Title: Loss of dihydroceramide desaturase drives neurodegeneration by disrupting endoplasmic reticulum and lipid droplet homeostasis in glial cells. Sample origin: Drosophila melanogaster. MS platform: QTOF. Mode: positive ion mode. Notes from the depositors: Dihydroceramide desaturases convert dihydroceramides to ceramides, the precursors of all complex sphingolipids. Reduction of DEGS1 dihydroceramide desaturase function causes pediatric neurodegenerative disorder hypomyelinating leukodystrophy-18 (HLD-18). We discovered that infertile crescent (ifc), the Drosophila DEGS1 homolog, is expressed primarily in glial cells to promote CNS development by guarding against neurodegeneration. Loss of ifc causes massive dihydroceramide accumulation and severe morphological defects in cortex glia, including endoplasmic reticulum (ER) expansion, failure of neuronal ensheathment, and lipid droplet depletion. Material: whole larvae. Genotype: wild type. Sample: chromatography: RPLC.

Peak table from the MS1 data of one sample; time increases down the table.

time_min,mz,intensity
15.79,583.433,2.0e3
15.79,610.582,1.7e3
15.79,504.353,1.6e3
15.79,480.443,1.5e3
15.80,545.417,3.0e3
15.81,749.518,2.4e3
15.82,850.251,1.1e4
15.82,851.251,9.3e3
15.82,724.490,2.6e3
15.82,890.510,7.4e3
15.82,942.524,2.7e3
15.82,936.500,1.8e3
15.82,958.497,1.5e3
15.83,839.512,1.1e4
15.83,812.495,7.7e3
15.83,884.493,1.5e3
15.84,861.655,4.0e3
15.84,824.529,3.7e3
15.84,542.442,3.4e3
15.84,1124.293,1.6e3
15.85,773.516,3.4e3
15.85,776.590,2.0e3
15.85,763.025,1.8e3
15.86,1490.565,3.6e3
15.86,792.611,2.7e3
15.86,1494.056,2.7e3
15.86,1189.296,2.2e3
15.86,1220.282,1.5e3
15.86,1472.067,3.9e3
15.86,1491.071,3.1e3
15.86,681.574,2.0e3
15.87,1517.059,2.0e3
15.87,786.024,1.9e3
15.87,1515.563,1.9e3
15.87,1554.569,1.7e3
15.88,745.049,4.7e3
15.88,1143.306,3.5e3
15.88,833.672,1.5e3
15.89,1109.316,8.2e3
15.89,680.545,2.8e3
